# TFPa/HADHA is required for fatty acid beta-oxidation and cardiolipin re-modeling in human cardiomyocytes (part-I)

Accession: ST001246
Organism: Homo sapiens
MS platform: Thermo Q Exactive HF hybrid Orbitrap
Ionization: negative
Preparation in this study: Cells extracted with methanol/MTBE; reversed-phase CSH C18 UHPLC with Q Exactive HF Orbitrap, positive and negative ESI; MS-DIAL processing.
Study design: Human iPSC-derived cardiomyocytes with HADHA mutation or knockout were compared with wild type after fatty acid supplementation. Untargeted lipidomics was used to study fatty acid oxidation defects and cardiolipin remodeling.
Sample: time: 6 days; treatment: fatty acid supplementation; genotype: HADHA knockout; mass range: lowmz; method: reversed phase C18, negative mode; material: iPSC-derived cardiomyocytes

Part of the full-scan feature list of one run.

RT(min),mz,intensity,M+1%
6.79,798.6030,3.5e5,-
6.79,873.7089,3.3e5,-
6.79,729.5683,2.7e5,56
6.79,114.9350,2.2e5,-
6.79,597.5662,1.8e5,-
6.79,715.5527,1.7e5,-
6.79,716.5562,1.4e5,-
6.79,619.4622,1.3e5,-
6.79,847.6917,1.2e5,-
6.79,255.0726,1.2e5,-
6.80,212.0154,5.7e5,-
6.80,838.5518,2.5e5,48
6.80,849.5842,1.6e5,-
6.81,215.8987,1.5e5,-
6.81,212.0998,1.2e5,-
6.82,845.6477,9.3e5,59
6.82,868.6898,8.9e5,67
6.82,862.5961,6.1e5,59
6.82,871.6612,5.1e5,47
6.82,120.0555,4.6e5,-
6.82,596.5629,4.4e5,-
6.82,287.9944,4.2e5,-
6.82,854.6739,3.6e5,56
6.82,298.1299,2.9e5,-
6.82,288.0308,2.8e5,-
6.82,493.3602,2.1e5,-
6.82,865.5721,1.9e5,55
6.82,808.6685,1.8e5,55
6.82,473.2828,1.8e5,-
6.82,272.0962,1.7e5,-
6.82,799.6065,1.7e5,-
6.82,778.5666,1.6e5,-
6.82,359.1537,1.6e5,-
6.82,821.6333,1.5e5,-
6.82,420.3228,1.5e5,-
6.82,345.1376,1.5e5,-
6.82,155.0703,1.4e5,-
6.82,818.6297,8.0e5,53
6.82,212.1289,7.5e5,-
6.82,678.6055,7.3e5,51
